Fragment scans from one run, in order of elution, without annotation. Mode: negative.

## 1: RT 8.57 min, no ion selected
322.6(100), 334.3(8), 339.2(42), 358.0(45), 362.6(32), 392.4(26), 398.0(11), 402.6(32),
407.2(13), 419.7(42), 425.5(5), 450.2(90), 480.0(21), 494.0(11), 506.0(11), 512.7(13),
532.5(55), 550.3(8), 560.2(11), 668.0(37), 699.8(13), 778.2(21)

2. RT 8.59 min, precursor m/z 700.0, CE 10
113.0(34), 113.2(37), 299.9(39), 312.2(66), 332.9(58), 334.0(37), 341.1(34), 343.0(37),
371.0(63), 373.0(63), 395.0(39), 410.9(87), 421.0(37), 434.0(42), 452.0(37), 453.8(47),
487.0(55), 496.0(100), 515.9(42), 520.2(58), 533.9(45), 555.9(39), 575.9(42), 580.0(95),
639.9(50), 659.9(47), 699.9(89), 700.2(66)

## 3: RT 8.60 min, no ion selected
324.0(19), 336.0(31), 342.6(14), 358.7(33), 362.3(7), 378.6(12), 385.9(33), 398.7(100),
419.5(5), 426.0(19), 442.3(7), 459.0(21), 474.2(36), 482.3(29), 512.6(14), 533.0(43),
556.0(21), 567.0(21), 719.7(21), 879.0(43)

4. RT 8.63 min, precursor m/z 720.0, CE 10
282.4(29), 347.0(22), 361.0(32), 366.0(20), 368.0(25), 382.0(26), 383.0(21), 384.0(23),
402.9(30), 405.9(28), 447.9(21), 453.9(25), 456.0(28), 486.0(18), 492.0(21), 496.0(28),
511.9(19), 516.0(29), 537.9(17), 540.0(20), 555.9(20), 579.9(27), 619.8(21), 639.9(38),
659.9(31), 679.9(31), 700.0(31), 719.9(100)

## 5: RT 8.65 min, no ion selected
314.6(18), 319.5(41), 342.4(62), 361.5(12), 372.6(18), 378.2(21), 393.5(100), 400.4(29),
406.0(35), 417.6(59), 427.5(47), 460.7(88), 524.3(24), 533.8(29), 622.8(12), 740.8(24),
805.5(18)

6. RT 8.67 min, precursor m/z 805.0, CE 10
337.0(26), 339.1(31), 356.8(31), 384.9(33), 388.9(95), 453.0(29), 459.0(27), 481.1(40),
482.9(36), 510.8(41), 520.9(23), 524.9(26), 528.9(36), 533.0(33), 534.8(23), 540.8(55),
557.0(23), 560.9(50), 580.9(50), 621.0(55), 640.9(24), 660.9(33), 664.9(40), 684.9(34),
700.9(26), 705.0(47), 784.8(52), 804.9(100)

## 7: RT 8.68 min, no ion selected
302.6(49), 318.0(69), 322.0(23), 338.8(34), 342.8(34), 346.8(29), 358.7(100), 362.8(29),
367.8(91), 378.0(34), 380.9(69), 398.8(23), 404.0(23), 418.8(14), 425.8(26), 446.8(46),
459.0(34), 467.0(11), 485.1(46), 492.5(6), 498.7(9), 536.0(11), 601.0(26), 621.2(11),
778.9(20)

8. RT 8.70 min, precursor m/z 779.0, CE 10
299.0(54), 314.9(26), 329.0(52), 351.0(59), 392.9(33), 402.9(48), 408.9(43), 439.0(50),
450.9(35), 460.9(26), 468.9(26), 470.9(33), 474.9(52), 506.9(30), 514.9(52), 535.0(72),
546.9(52), 574.9(54), 592.9(76), 594.9(43), 612.9(33), 614.8(35), 634.9(28), 655.0(52),
674.9(50), 678.8(33), 738.9(100), 778.9(54)

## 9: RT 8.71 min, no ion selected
314.6(20), 334.0(5), 338.9(13), 342.8(5), 358.6(100), 382.3(18), 398.9(34), 418.6(7),
489.6(13), 501.7(11), 511.8(5), 578.5(5), 719.7(4), 725.6(13), 743.8(32), 777.6(13)

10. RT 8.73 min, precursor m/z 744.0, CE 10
311.0(24), 314.0(24), 379.0(24), 385.1(67), 410.0(41), 433.9(29), 442.0(32), 443.5(38),
460.0(31), 477.8(24), 494.0(47), 498.0(24), 500.0(38), 510.0(48), 515.9(30), 519.9(45),
540.0(45), 599.8(37), 620.0(25), 623.9(29), 643.9(67), 663.9(37), 683.8(38), 685.9(28),
703.9(85), 723.9(52), 743.9(100), 744.4(26)

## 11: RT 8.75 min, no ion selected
302.7(28), 320.2(100), 358.8(47), 363.9(50), 377.6(42), 407.0(33), 428.1(22), 470.5(6),
476.4(28), 533.3(33), 579.2(31), 742.0(50), 778.9(39), 821.2(14), 969.3(8)

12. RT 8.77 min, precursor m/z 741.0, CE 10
303.0(24), 313.1(39), 317.0(26), 323.0(28), 329.0(30), 363.0(65), 369.0(41), 371.1(32),
420.9(29), 427.1(26), 436.9(51), 446.9(28), 452.9(48), 466.9(24), 471.0(27), 500.9(39),
506.9(24), 537.0(32), 556.0(26), 596.9(38), 614.9(26), 617.2(30), 620.9(29), 640.9(44),
660.9(30), 701.0(26), 720.9(39), 740.9(100)

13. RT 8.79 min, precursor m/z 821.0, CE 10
323.0(69), 329.9(32), 349.0(49), 371.0(32), 412.9(38), 448.9(39), 469.0(42), 471.0(32),
472.9(32), 476.9(38), 495.0(35), 497.0(41), 507.0(41), 539.0(51), 541.0(57), 546.2(43),
556.9(81), 576.9(39), 594.9(45), 597.0(100), 616.9(34), 660.9(42), 708.8(35), 710.7(45),
760.9(41), 781.0(34), 800.9(49), 820.9(91)

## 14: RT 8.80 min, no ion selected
320.8(36), 339.2(41), 352.8(36), 358.9(59), 380.0(36), 399.0(27), 405.2(100), 424.8(45),
444.2(50), 457.0(36), 512.3(59), 528.0(18), 562.5(9), 717.5(9), 767.2(45), 778.6(50),
806.8(36)

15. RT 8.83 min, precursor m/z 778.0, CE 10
255.2(38), 317.1(42), 318.1(20), 339.1(37), 359.1(40), 398.0(32), 441.0(28), 467.0(22),
474.0(21), 488.0(25), 492.0(32), 507.9(27), 510.0(27), 514.0(29), 533.9(28), 546.0(22),
553.9(22), 563.9(23), 573.9(28), 637.9(30), 677.9(37), 715.2(33), 717.9(43), 718.4(47),
737.9(43), 757.9(39), 777.9(100), 778.4(21)

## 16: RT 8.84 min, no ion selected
301.2(55), 314.8(16), 322.0(33), 339.7(75), 358.8(100), 380.0(8), 398.2(10), 410.5(63),
418.6(12), 436.0(37), 446.6(12), 532.6(12), 572.2(49), 591.4(10), 778.8(20), 805.2(8)

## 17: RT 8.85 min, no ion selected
315.4(32), 322.6(14), 338.1(100), 342.2(8), 359.1(70), 380.2(92), 399.0(73), 419.3(8),
437.6(27), 531.5(14), 622.0(32), 768.0(73), 777.2(30), 805.2(22)

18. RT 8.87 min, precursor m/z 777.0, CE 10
347.1(21), 361.0(21), 443.0(29), 471.0(23), 480.9(26), 483.0(25), 484.9(21), 494.9(21),
496.9(32), 501.9(21), 522.9(26), 525.0(21), 533.0(27), 548.9(26), 552.9(44), 554.9(21),
572.9(21), 592.9(27), 596.9(28), 636.9(38), 650.9(21), 676.9(25), 696.9(43), 714.3(36),
716.9(41), 736.9(24), 756.9(40), 776.9(100)

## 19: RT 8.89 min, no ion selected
314.7(62), 323.1(47), 330.5(4), 338.5(18), 358.9(29), 362.8(9), 375.5(9), 380.6(73),
391.2(18), 399.3(100), 407.5(42), 432.0(18), 451.5(9), 458.2(16), 583.3(7), 778.4(38)

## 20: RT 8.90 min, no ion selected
302.8(15), 314.7(23), 322.1(100), 338.8(13), 343.9(35), 359.7(81), 373.3(35), 398.1(13),
406.0(15), 427.2(15), 462.8(15), 485.2(31), 561.0(23), 718.5(4), 744.9(10), 748.0(15),
778.9(25), 805.3(10)

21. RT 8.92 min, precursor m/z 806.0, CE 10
369.0(71), 381.0(46), 400.0(34), 427.1(28), 428.9(56), 449.0(27), 465.9(34), 499.9(25),
506.1(27), 533.9(27), 542.0(52), 545.9(30), 565.9(33), 581.9(46), 596.1(29), 598.2(24),
614.9(42), 619.9(37), 625.9(34), 658.0(30), 668.3(34), 673.9(27), 682.0(37), 685.9(29),
700.0(25), 705.9(24), 725.9(63), 805.9(100)

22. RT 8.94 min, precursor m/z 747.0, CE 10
305.1(16), 329.1(12), 339.0(14), 385.0(11), 399.0(11), 401.0(13), 426.9(19), 451.0(13),
460.9(12), 463.1(35), 482.9(36), 490.9(20), 498.9(15), 500.9(15), 502.9(26), 516.9(28),
520.9(11), 538.9(11), 542.9(19), 560.9(11), 562.9(22), 582.9(13), 626.9(14), 646.9(12),
666.9(13), 706.8(26), 726.9(29), 746.9(100)

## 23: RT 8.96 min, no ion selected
314.8(100), 322.1(70), 340.0(22), 343.8(22), 358.9(51), 362.6(16), 379.1(46), 386.0(11),
399.9(38), 405.6(54), 424.0(16), 451.8(22), 464.6(32), 493.0(22), 534.7(78), 574.2(11),
677.8(81), 778.0(32)

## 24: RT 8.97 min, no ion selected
302.4(59), 314.1(46), 322.3(38), 341.3(73), 358.9(95), 369.7(100), 386.0(49), 390.8(22),
398.2(59), 405.4(16), 436.4(14), 462.7(32), 469.2(22), 531.5(30), 568.9(16), 650.0(32),
730.0(24), 779.8(11), 805.6(27)

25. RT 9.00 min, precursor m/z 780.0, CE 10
309.2(29), 333.0(36), 416.1(30), 422.0(29), 423.9(27), 448.2(25), 462.9(25), 467.9(32),
470.0(27), 480.0(24), 483.0(25), 483.9(28), 525.9(26), 555.9(43), 575.9(47), 596.0(44),
599.9(25), 607.9(25), 610.0(36), 639.9(34), 659.8(26), 679.9(66), 699.9(53), 719.9(31),
739.8(42), 759.8(45), 779.9(100), 780.2(26)

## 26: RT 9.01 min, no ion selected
304.0(6), 321.5(57), 339.1(13), 358.8(100), 368.0(29), 385.5(25), 397.9(54), 418.7(5),
447.4(8), 466.0(29), 475.4(3), 478.4(16), 507.0(19), 530.4(11), 539.9(10), 568.6(10),
587.7(5), 594.0(13), 719.0(6), 779.2(56), 808.5(33), 911.1(11)

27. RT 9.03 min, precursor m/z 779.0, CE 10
394.8(58), 401.0(60), 402.9(56), 423.1(70), 426.9(49), 431.0(42), 436.9(56), 456.9(42),
474.9(70), 485.0(49), 494.9(67), 508.9(100), 511.0(56), 514.9(67), 532.8(63), 534.9(63),
556.9(51), 574.9(74), 587.0(70), 589.0(51), 592.9(47), 594.9(88), 603.0(44), 635.0(86),
638.9(60), 678.8(67), 758.9(67), 778.9(53)

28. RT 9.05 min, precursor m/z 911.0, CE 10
339.0(38), 351.0(51), 355.0(44), 427.0(33), 449.0(39), 455.0(61), 458.9(47), 476.9(40),
500.9(46), 502.1(33), 508.9(33), 519.0(39), 534.9(38), 549.0(50), 560.9(51), 567.0(40),
598.9(39), 615.9(36), 625.2(83), 686.9(54), 691.0(39), 726.9(76), 746.9(75), 767.0(38),
786.9(38), 870.9(43), 872.8(42), 910.9(100)

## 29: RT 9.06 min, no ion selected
303.4(58), 315.7(40), 321.8(48), 344.8(25), 358.9(95), 368.2(27), 373.1(30), 379.1(35),
386.5(10), 394.0(10), 398.0(20), 400.6(5), 418.1(22), 437.4(15), 446.0(30), 454.2(55),
464.9(32), 482.6(30), 495.0(22), 511.2(18), 569.5(5), 592.7(8), 638.2(10), 690.0(30),
745.8(38), 779.2(100), 807.0(27), 910.2(12)

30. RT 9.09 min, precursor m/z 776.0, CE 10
316.9(2), 331.0(2), 332.0(2), 340.9(3), 364.0(2), 406.0(2), 431.0(1), 447.9(2),
458.9(2), 460.0(2), 464.0(2), 492.0(2), 504.2(2), 529.9(3), 540.1(2), 549.2(5),
550.1(3), 551.9(2), 577.8(2), 592.0(2), 615.8(2), 631.9(2), 713.2(100), 713.8(7),
714.2(2), 735.8(4), 755.8(1), 775.9(5)

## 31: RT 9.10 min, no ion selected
314.0(38), 341.4(23), 354.4(65), 359.0(100), 370.2(15), 375.0(46), 386.6(46), 398.5(8),
429.2(15), 484.0(69), 511.5(8), 539.1(50), 572.5(8), 591.7(65), 603.0(46), 613.0(46),
673.4(23), 692.0(46), 719.7(12), 731.7(12), 910.6(50)

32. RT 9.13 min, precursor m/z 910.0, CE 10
171.0(59), 315.1(33), 329.0(29), 341.3(34), 350.1(35), 380.0(40), 383.0(29), 442.0(36),
455.1(47), 464.1(31), 474.1(31), 485.1(53), 503.0(40), 521.0(28), 536.0(45), 555.9(40),
569.0(29), 574.0(46), 581.9(43), 584.0(41), 623.9(43), 649.9(36), 665.9(49), 809.9(37),
829.8(45), 869.9(55), 909.9(100), 910.3(39)

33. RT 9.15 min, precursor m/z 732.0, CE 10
227.2(19), 299.2(19), 302.1(28), 330.0(21), 398.9(21), 408.0(19), 426.0(17), 427.0(21),
428.0(28), 434.9(19), 467.9(36), 469.9(18), 481.9(18), 502.9(20), 505.9(25), 508.0(22),
518.0(20), 545.9(21), 551.9(33), 567.9(31), 587.9(25), 632.0(19), 652.1(33), 671.9(33),
691.9(28), 711.9(26), 731.9(100), 732.4(31)

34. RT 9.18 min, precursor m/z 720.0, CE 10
282.2(78), 322.1(23), 358.0(18), 363.1(20), 382.0(21), 392.0(29), 394.0(19), 400.1(23),
400.9(21), 402.9(25), 412.9(30), 416.9(19), 429.1(29), 438.0(30), 457.2(34), 463.9(21),
492.0(21), 495.9(24), 515.9(34), 517.9(25), 539.8(32), 556.0(27), 560.0(31), 595.9(31),
619.9(37), 639.9(47), 700.0(25), 719.9(100)

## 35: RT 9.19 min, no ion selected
339.2(71), 342.2(13), 358.9(100), 362.4(22), 378.5(18), 384.8(18), 390.4(16), 398.5(18),
406.0(9), 432.6(13), 455.5(13), 462.3(11), 474.4(18), 492.5(4), 519.3(7), 533.5(67),
551.0(9), 636.8(16), 668.2(33), 711.0(20), 717.0(53), 793.0(69), 823.0(13), 910.1(18)

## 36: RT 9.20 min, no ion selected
315.0(13), 318.0(18), 322.5(49), 334.3(7), 338.3(31), 359.2(69), 376.4(82), 399.8(16),
405.1(31), 408.5(36), 418.8(62), 427.7(100), 442.2(36), 459.2(49), 485.0(9), 539.6(29),
547.2(20), 572.4(13), 601.4(27), 617.4(13), 744.8(18), 778.3(20), 805.2(22), 910.1(27),
954.5(4), 967.5(4), 992.2(18)

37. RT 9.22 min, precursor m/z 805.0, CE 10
328.9(50), 331.1(45), 341.0(50), 399.1(33), 409.0(42), 410.9(40), 416.9(38), 443.9(35),
481.0(73), 486.8(33), 492.9(60), 507.2(40), 528.9(80), 540.9(67), 556.9(40), 560.9(52),
580.9(92), 598.9(40), 621.1(53), 625.0(48), 636.8(60), 665.0(43), 704.8(70), 744.9(67),
765.1(55), 786.9(90), 804.9(100), 805.2(37)

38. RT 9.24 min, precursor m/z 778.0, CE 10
303.1(36), 312.1(20), 322.1(30), 347.0(36), 360.0(29), 391.0(38), 401.0(20), 406.0(29),
406.5(26), 430.0(22), 441.0(62), 454.0(20), 480.1(20), 482.0(29), 500.1(26), 505.8(30),
532.0(28), 532.9(22), 533.9(29), 553.9(46), 569.9(33), 594.0(26), 614.0(29), 616.0(23),
674.0(36), 697.9(41), 718.4(33), 777.9(100)

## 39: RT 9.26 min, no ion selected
302.1(19), 314.5(14), 319.1(32), 334.3(14), 343.4(11), 358.9(54), 368.4(18), 378.9(39),
398.0(19), 406.0(21), 418.0(7), 425.5(40), 439.4(11), 445.5(4), 464.0(14), 472.0(32),
593.4(30), 607.9(19), 619.7(100), 638.6(11), 658.2(21), 675.0(14), 750.2(26), 777.6(18),
804.8(23)

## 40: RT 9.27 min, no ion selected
321.0(100), 341.2(7), 359.1(61), 369.4(7), 378.0(11), 386.0(21), 391.0(21), 399.2(21),
404.6(17), 414.4(14), 419.2(11), 428.0(6), 437.2(11), 447.6(14), 468.0(38), 480.8(11),
496.7(31), 507.7(25), 528.8(11), 542.0(6), 548.5(67), 559.4(8), 574.3(8), 592.3(4),
705.0(6), 722.4(7), 736.7(4), 778.4(8)

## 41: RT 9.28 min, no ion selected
314.8(48), 338.0(64), 341.8(15), 354.8(30), 367.2(12), 371.1(21), 375.7(9), 398.0(12),
404.2(100), 414.3(18), 418.9(48), 425.4(36), 446.0(27), 456.8(24), 468.0(12), 471.2(12),
480.8(30), 490.5(36), 532.4(18), 614.9(36), 746.4(21), 778.3(24)

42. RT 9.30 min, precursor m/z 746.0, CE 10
319.2(17), 326.1(26), 436.7(30), 450.9(17), 457.9(40), 472.0(22), 492.0(20), 494.2(30),
501.9(25), 519.9(19), 521.9(19), 549.2(44), 550.2(43), 551.1(67), 552.2(51), 561.0(17),
561.9(19), 579.9(17), 581.9(30), 585.9(19), 605.9(28), 645.9(36), 665.9(21), 686.0(75),
706.0(37), 725.9(20), 745.9(100), 746.4(25)

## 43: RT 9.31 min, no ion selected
312.4(20), 320.9(86), 340.9(36), 358.4(100), 383.5(4), 402.8(56), 436.5(14), 474.1(12),
481.0(22), 488.5(18), 584.0(36), 619.0(8), 644.9(18), 649.5(4), 664.6(30), 710.0(24),
719.2(22), 778.8(16), 806.0(16)

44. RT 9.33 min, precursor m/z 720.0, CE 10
282.3(54), 282.5(25), 330.9(18), 340.3(26), 395.1(23), 402.9(16), 404.0(16), 416.0(17),
452.0(19), 456.0(20), 467.9(17), 475.9(23), 490.0(16), 515.9(24), 531.5(23), 543.0(16),
575.9(24), 594.0(16), 595.9(18), 599.9(38), 616.0(25), 619.9(23), 639.9(18), 660.0(28),
679.9(17), 699.9(19), 719.9(100), 720.4(20)

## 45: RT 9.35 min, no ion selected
314.0(48), 337.1(100), 340.7(54), 358.7(62), 369.1(80), 379.1(10), 382.0(16), 400.8(16),
410.0(16), 419.3(28), 426.6(10), 442.5(22), 449.9(24), 462.0(24), 518.8(14), 530.8(30),
539.6(40), 576.6(20), 598.0(24), 612.6(12), 637.4(10), 652.3(16), 668.0(44), 718.5(80),
741.3(20), 744.5(24), 779.1(22), 804.4(10)

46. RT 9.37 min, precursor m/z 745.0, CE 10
375.1(27), 379.0(32), 403.0(27), 413.0(46), 420.9(25), 452.9(30), 454.9(29), 458.9(31),
469.0(30), 478.9(28), 480.9(30), 498.9(31), 515.0(32), 520.9(32), 534.0(26), 538.9(44),
540.9(80), 549.1(73), 550.1(59), 551.2(100), 576.9(27), 580.9(32), 604.9(52), 624.9(41),
684.9(35), 724.9(27), 744.9(87), 745.4(46)

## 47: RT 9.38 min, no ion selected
302.9(12), 312.0(6), 339.0(88), 359.3(53), 380.1(66), 384.4(37), 398.5(6), 405.2(16),
418.4(62), 444.0(6), 455.2(13), 465.1(35), 468.8(12), 474.5(16), 481.0(6), 526.0(26),
540.0(15), 568.1(10), 583.8(26), 592.0(21), 622.1(49), 637.7(100), 651.6(15), 664.2(24),
690.6(22), 747.5(3), 778.7(54), 910.1(10)

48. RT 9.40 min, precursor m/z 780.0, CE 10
310.0(25), 311.2(71), 346.0(26), 352.1(28), 358.9(23), 376.1(22), 400.0(29), 409.1(22),
460.1(26), 462.1(28), 466.0(33), 476.0(22), 491.9(28), 495.9(26), 523.9(24), 525.9(37),
550.0(40), 552.1(24), 555.9(52), 564.1(26), 575.9(25), 612.0(41), 655.9(23), 659.9(42),
719.9(33), 739.9(29), 759.9(58), 780.0(100)

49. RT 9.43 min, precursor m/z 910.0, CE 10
171.1(28), 172.1(48), 173.1(90), 307.0(98), 311.1(28), 315.0(43), 343.0(31), 356.0(47),
419.2(41), 467.9(41), 468.9(38), 485.9(53), 536.0(31), 541.9(31), 556.1(33), 629.9(83),
637.8(36), 666.2(36), 669.9(47), 685.8(47), 691.0(45), 709.9(31), 723.9(31), 790.0(43),
809.9(53), 889.9(31), 909.9(47), 910.3(100)

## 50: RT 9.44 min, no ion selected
313.2(11), 351.0(29), 359.0(100), 367.9(15), 398.5(9), 402.2(8), 418.8(25), 434.8(29),
439.2(29), 455.7(15), 468.9(27), 491.5(13), 515.6(25), 539.5(6), 574.6(15), 587.4(18),
593.0(19), 617.0(9), 637.8(12), 694.8(16), 704.6(6), 719.0(13), 777.7(38), 792.9(14),
804.8(28), 818.8(16), 985.2(9), 994.6(11)

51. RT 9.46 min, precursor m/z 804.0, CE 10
148.1(15), 149.1(38), 223.0(31), 224.0(36), 255.2(30), 281.3(32), 299.3(41), 353.0(13),
356.9(15), 389.2(32), 414.0(25), 434.9(37), 448.9(13), 474.0(15), 506.2(21), 521.8(15),
531.1(17), 534.9(13), 560.0(17), 564.0(21), 580.0(18), 663.9(18), 684.0(42), 743.8(14),
744.4(100), 783.8(18), 803.8(18), 804.3(30)

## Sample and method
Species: Mus musculus
Instrument: ABI Sciex 5500 QTrap
Study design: Lipidomics of mouse embryonic lenses at E18.5 comparing Gpx4 knockout with wild type to test how GPX4 loss affects phospholipids and oxidized phospholipids. Four pooled lens samples per genotype were each acquired with three scan types.
Run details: method: precursor scan 255, negative mode, C18; genotype: Gpx4 knockout; time: embryonic day 18.5; material: embryonic eye lens; sample source: Eye lens tissue
Study: Deficiency in glutathione peroxidase 4 (GPX4) results in abnormal lens development and newborn cataract
